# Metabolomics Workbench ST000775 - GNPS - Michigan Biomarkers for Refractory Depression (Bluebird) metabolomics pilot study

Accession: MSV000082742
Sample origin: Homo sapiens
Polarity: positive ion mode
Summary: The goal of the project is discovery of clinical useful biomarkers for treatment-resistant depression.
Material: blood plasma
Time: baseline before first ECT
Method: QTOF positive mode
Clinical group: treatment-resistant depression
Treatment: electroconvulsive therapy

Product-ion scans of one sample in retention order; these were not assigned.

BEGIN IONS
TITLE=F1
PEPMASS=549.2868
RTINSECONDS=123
59.062 46
86.100 8
104.108 45
105.112 13
184.072 92
185.074 18
195.039 21
379.126 7
429.226 8
435.178 16
445.201 6
489.229 8
490.245 100
490.277 10
493.278 11
531.331 6
531.364 36
547.561 13
547.626 9
END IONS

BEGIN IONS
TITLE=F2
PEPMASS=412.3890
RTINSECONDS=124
57.084 2
59.062 64
88.072 1
100.110 14
100.118 11
149.024 11
217.019 21
218.023 39
232.981 61
250.996 3
292.995 8
293.010 33
308.267 8
311.015 6
311.035 6
352.046 29
352.230 6
377.331 4
412.388 100
END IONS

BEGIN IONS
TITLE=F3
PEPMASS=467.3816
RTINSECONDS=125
59.062 100
197.159 26
255.243 15
256.246 10
262.269 5
280.249 67
358.361 18
386.337 24
390.340 12
404.349 30
414.344 50
414.362 13
432.336 26
432.360 93
449.369 26
450.356 13
450.373 77
END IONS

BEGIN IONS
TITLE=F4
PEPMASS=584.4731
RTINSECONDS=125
59.064 1
89.060 3
104.109 6
116.977 3
133.090 2
177.101 1
177.112 5
195.035 8
196.036 2
211.150 2
221.136 1
251.206 2
277.223 4
295.230 1
327.221 3
371.064 2
371.228 20
372.055 7
384.325 3
389.076 2
390.070 6
390.270 3
411.031 3
513.428 2
531.418 2
531.437 3
532.337 3
548.299 3
549.454 19
567.427 3
567.456 15
584.469 100
END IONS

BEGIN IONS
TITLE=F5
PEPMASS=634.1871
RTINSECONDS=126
120.057 1
316.276 6
414.243 1
499.157 1
524.220 12
572.174 2
572.227 1
616.166 1
617.172 10
634.188 100
END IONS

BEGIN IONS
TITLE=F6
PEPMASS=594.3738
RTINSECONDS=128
73.067 2
95.084 1
104.105 1
125.002 1
145.124 3
184.073 31
195.039 1
217.170 1
277.217 1
279.229 1
289.235 1
289.259 1
447.379 1
455.137 1
456.124 1
477.125 1
478.112 2
487.052 1
489.400 1
491.209 1
497.064 1
497.085 1
512.198 2
532.343 1
534.275 2
534.311 1
536.374 1
541.451 2
541.483 1
559.472 12
576.453 1
576.495 1
577.311 1
577.450 2
577.476 5
594.374 100
END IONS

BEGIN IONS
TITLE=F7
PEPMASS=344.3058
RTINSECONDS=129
58.067 4
59.063 3
98.983 1
152.065 2
153.069 1
215.028 3
233.034 2
251.044 1
268.300 16
309.209 1
309.250 1
327.001 1
327.078 31
327.198 3
327.220 1
344.306 100
END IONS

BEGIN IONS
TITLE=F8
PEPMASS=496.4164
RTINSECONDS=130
86.097 4
89.062 5
104.107 19
124.996 5
133.087 4
166.062 3
177.111 3
184.074 100
258.104 3
283.177 26
313.279 5
375.929 3
461.365 8
478.328 36
479.401 9
494.758 5
496.422 38
END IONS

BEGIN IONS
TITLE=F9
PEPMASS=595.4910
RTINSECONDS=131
73.066 9
146.124 6
184.074 54
185.077 20
195.033 7
256.963 10
375.374 12
391.354 23
401.195 25
405.381 7
414.951 10
419.388 12
435.343 7
457.357 6
463.366 8
496.335 14
498.081 11
513.171 15
523.456 7
535.170 13
535.194 16
535.227 15
535.304 17
535.351 19
542.455 9
551.202 12
559.344 7
559.391 15
559.476 47
559.506 9
560.482 87
577.479 97
577.512 20
578.464 28
593.516 16
595.491 100
END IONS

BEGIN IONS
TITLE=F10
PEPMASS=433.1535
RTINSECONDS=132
57.072 2
83.050 1
129.013 1
141.070 1
147.020 3
147.117 5
151.014 1
159.081 2
161.134 1
175.017 1
187.033 1
187.112 1
193.040 1
195.043 1
205.042 1
213.164 1
215.142 5
223.052 8
241.062 1
243.176 2
244.997 6
271.205 6
279.114 8
321.029 19
335.176 12
377.089 39
433.153 100
END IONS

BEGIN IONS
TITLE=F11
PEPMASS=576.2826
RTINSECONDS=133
70.066 1
88.076 16
119.083 1
147.016 1
244.997 1
321.032 2
377.088 8
433.153 37
433.211 1
489.215 3
520.227 1
531.283 1
541.386 1
576.282 100
END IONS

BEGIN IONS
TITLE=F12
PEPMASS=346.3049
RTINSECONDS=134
58.069 4
59.069 1
98.986 1
109.968 1
117.075 1
152.004 1
154.028 1
157.111 1
172.991 1
176.994 1
196.043 1
214.048 2
214.080 1
240.026 3
242.015 3
258.039 2
268.302 14
270.312 4
284.013 2
284.027 1
284.045 1
286.225 3
293.261 1
302.021 1
302.032 1
302.047 2
329.011 1
329.083 8
329.240 1
346.307 100
END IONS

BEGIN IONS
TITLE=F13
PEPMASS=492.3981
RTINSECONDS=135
86.098 10
100.114 9
125.002 14
163.012 5
163.021 12
166.061 5
181.114 4
195.034 14
251.039 5
251.051 26
251.196 4
295.182 4
307.109 35
323.039 8
324.039 4
336.229 4
363.173 70
379.109 7
379.119 4
419.230 48
433.272 41
433.297 4
439.350 8
439.382 6
457.368 14
475.036 3
475.300 100
475.377 30
490.767 5
492.399 31
END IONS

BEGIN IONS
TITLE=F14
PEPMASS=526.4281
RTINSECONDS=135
86.098 4
87.103 3
89.060 3
124.999 5
133.086 6
177.115 2
184.073 100
185.076 47
186.076 35
239.143 2
327.199 30
491.338 1
508.367 10
508.398 3
509.166 4
509.186 4
509.400 7
509.426 3
524.719 1
END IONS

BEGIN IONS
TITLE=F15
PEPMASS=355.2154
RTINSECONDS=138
294.257 1
295.193 100
296.199 2
313.206 17
355.217 11
END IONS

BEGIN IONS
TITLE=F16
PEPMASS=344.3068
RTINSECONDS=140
58.067 4
153.072 1
228.093 1
233.035 1
251.044 1
268.300 12
309.261 1
327.079 12
327.205 1
344.308 100
END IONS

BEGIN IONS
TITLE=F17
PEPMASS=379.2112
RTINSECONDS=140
55.056 17
71.084 11
116.968 10
149.024 100
191.181 4
195.041 18
196.936 18
214.954 48
214.966 32
217.017 49
232.077 10
249.053 50
250.086 47
256.956 20
258.977 30
280.088 16
319.195 56
379.217 24
END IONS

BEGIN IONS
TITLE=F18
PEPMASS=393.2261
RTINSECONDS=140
59.063 3
71.086 4
113.059 4
115.078 3
149.026 27
209.139 4
217.025 2
292.189 1
295.193 4
302.185 12
306.928 2
311.161 6
350.995 3
376.260 100
376.335 2
END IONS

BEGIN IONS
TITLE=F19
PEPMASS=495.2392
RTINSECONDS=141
104.112 1
179.145 1
217.019 37
238.239 3
238.998 100
259.067 7
301.070 13
301.089 2
301.216 10
377.197 8
395.203 1
435.005 3
435.153 2
435.175 1
435.228 9
441.405 2
454.181 5
477.396 2
495.245 36
END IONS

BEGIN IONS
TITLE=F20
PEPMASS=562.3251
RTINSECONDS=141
162.955 6
217.010 5
305.993 2
310.339 3
326.348 4
341.322 1
368.254 3
447.229 2
503.246 22
503.271 5
504.302 2
506.293 5
545.248 2
553.815 3
562.333 100
END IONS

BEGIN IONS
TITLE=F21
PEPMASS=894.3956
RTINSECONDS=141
498.148 1
521.138 6
550.171 1
579.145 2
594.168 15
612.192 1
636.117 1
638.155 75
656.170 22
894.396 100
END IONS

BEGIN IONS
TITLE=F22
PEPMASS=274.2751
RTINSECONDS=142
55.055 1
91.058 5
111.053 4
111.082 2
133.070 2
188.107 10
233.025 8
239.154 24
239.176 5
239.216 11
257.153 11
257.184 11
257.233 3
274.276 100
END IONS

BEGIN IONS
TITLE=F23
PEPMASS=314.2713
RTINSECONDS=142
57.069 5
58.068 9
71.086 2
72.042 2
91.054 5
92.059 9
95.088 2
97.067 1
123.113 3
149.026 2
150.024 3
193.929 2
226.157 2
256.026 11
257.105 4
261.208 2
261.227 2
268.261 100
268.296 19
268.309 9
270.311 6
270.325 3
272.946 1
279.223 3
279.233 3
284.333 4
286.274 3
286.303 3
296.195 4
296.201 2
297.185 4
297.220 3
297.238 10
END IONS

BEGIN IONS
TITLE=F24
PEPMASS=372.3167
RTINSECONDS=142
59.059 9
59.064 14
81.072 4
93.067 7
95.085 5
97.107 16
109.099 12
116.965 13
119.085 6
119.095 5
121.101 5
121.111 8
148.050 5
149.128 12
151.150 9
165.167 7
175.143 8
176.078 5
179.179 7
195.033 21
196.032 9
217.190 6
245.232 72
263.239 100
282.059 7
283.250 7
319.163 5
337.262 8
337.274 54
355.100 64
355.117 22
355.136 10
355.213 8
355.286 70
355.313 21
356.059 8
END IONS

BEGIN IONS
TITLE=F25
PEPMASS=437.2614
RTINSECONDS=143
59.062 10
180.980 2
195.036 3
243.088 4
256.966 14
295.194 38
313.202 1
323.128 3
327.080 3
354.912 5
355.220 8
377.196 100
378.202 6
395.207 13
395.240 4
END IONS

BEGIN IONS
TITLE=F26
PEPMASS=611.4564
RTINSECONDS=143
184.074 15
195.034 7
278.226 6
279.230 26
280.230 10
280.254 6
295.194 94
295.216 5
296.220 5
297.240 18
298.242 16
313.218 9
354.219 11
355.235 9
356.062 9
403.356 9
404.361 15
417.216 9
462.366 5
489.223 5
491.213 5
506.360 21
522.432 14
524.368 100
551.231 7
551.276 5
551.428 76
552.249 13
553.262 27
558.453 14
576.442 18
576.471 25
576.487 7
594.472 36
594.507 7
611.464 33
END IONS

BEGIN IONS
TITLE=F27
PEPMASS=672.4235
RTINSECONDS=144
133.080 2
184.065 4
184.082 4
195.036 4
195.046 2
295.184 2
295.200 2
296.189 2
310.304 15
459.261 1
459.282 1
459.309 1
465.234 15
489.353 28
531.018 2
543.840 2
552.398 2
552.435 4
555.149 6
560.261 2
568.327 5
568.347 9
612.478 2
613.350 34
614.175 27
614.212 4
614.242 5
655.522 3
672.415 100
END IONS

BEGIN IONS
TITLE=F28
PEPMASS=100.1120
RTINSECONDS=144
53.039 2
55.057 100
59.062 3
83.088 82
100.114 67
END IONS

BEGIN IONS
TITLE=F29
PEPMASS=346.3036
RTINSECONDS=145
58.068 4
98.988 1
115.124 1
122.056 1
157.102 1
196.039 1
242.007 1
258.034 1
268.296 17
268.328 1
269.298 1
284.016 1
284.032 1
286.219 2
302.028 3
328.267 1
329.095 1
346.304 100
END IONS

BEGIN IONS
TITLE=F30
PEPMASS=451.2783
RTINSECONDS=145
59.065 30
98.982 9
100.112 13
195.038 24
232.992 9
330.959 10
352.322 59
355.258 5
390.972 51
416.329 17
434.158 12
434.208 24
451.275 100
END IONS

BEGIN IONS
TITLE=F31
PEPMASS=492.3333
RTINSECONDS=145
100.113 4
124.998 5
163.015 3
195.040 5
251.052 23
297.271 4
298.350 13
307.098 6
307.117 38
363.174 71
419.233 34
419.258 5
429.358 10
433.277 5
439.349 19
457.363 21
475.296 100
475.334 13
475.422 8
END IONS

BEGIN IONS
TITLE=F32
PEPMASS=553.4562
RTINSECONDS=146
59.062 91
59.066 45
184.074 30
195.031 83
345.309 82
508.381 100
END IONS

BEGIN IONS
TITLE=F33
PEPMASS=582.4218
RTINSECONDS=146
104.108 3
184.073 12
506.359 8
522.693 1
524.369 100
582.421 11
END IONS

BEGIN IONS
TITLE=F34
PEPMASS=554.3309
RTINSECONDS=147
104.109 7
147.023 11
175.024 3
184.075 11
207.029 7
223.063 18
223.081 3
262.080 5
266.996 9
267.009 6
279.228 3
281.048 20
321.027 31
321.047 6
344.310 4
355.071 55
371.080 3
371.097 23
371.113 31
377.092 87
433.155 42
442.269 2
487.280 6
487.295 2
494.169 7
496.327 21
496.360 4
496.384 10
503.262 4
537.176 31
537.199 100
537.402 9
537.436 5
546.355 15
546.366 6
554.337 20
END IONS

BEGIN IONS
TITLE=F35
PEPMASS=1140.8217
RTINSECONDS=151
487.277 6
546.350 100
547.355 2
616.176 3
617.176 5
1140.835 67
END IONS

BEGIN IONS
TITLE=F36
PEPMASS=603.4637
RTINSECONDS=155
239.005 2
321.210 100
339.220 13
543.242 3
585.435 1
601.526 2
603.464 61
END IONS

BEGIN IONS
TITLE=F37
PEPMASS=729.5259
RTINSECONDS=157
59.061 7
59.070 1
184.077 4
253.098 1
397.337 3
403.241 6
447.111 4
504.355 3
513.219 8
535.344 9
535.372 12
535.397 4
607.372 3
616.168 21
616.195 4
625.455 6
656.301 3
669.316 3
669.358 5
669.429 8
669.464 5
670.340 2
676.359 6
712.355 3
712.480 8
729.532 100
END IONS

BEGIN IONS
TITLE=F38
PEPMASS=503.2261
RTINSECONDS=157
71.088 3
127.097 5
147.024 15
148.888 5
165.025 1
195.035 14
217.019 8
232.989 12
232.999 5
241.066 7
309.033 4
309.130 19
309.188 2
321.029 48
321.212 8
323.226 6
325.195 2
327.232 7
377.090 100
377.135 4
381.225 4
420.960 17
433.155 16
443.189 7
503.231 93
END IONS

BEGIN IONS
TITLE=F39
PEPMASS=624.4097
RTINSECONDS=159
59.065 11
59.074 3
100.110 4
184.072 5
185.074 1
195.041 4
221.078 5
246.188 2
277.207 1
281.048 5
283.265 3
293.008 1
369.126 4
429.217 3
479.200 6
503.254 7
503.387 3
504.242 9
504.255 2
506.309 5
519.183 3
520.181 3
525.375 6
561.474 2
562.316 23
564.171 8
564.261 5
564.318 3
564.344 3
564.405 3
589.431 5
589.481 9
606.401 4
606.424 1
616.182 7
624.408 100
END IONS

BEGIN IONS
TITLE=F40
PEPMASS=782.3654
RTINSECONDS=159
144.105 2
184.073 10
217.020 77
219.173 2
370.157 2
441.993 1
549.451 1
588.343 57
588.384 4
616.146 3
616.169 3
616.189 15
637.289 4
662.280 10
705.505 5
720.235 3
720.296 5
720.405 2
722.186 15
722.260 3
738.171 3
765.354 4
765.385 4
765.422 5
782.361 100
END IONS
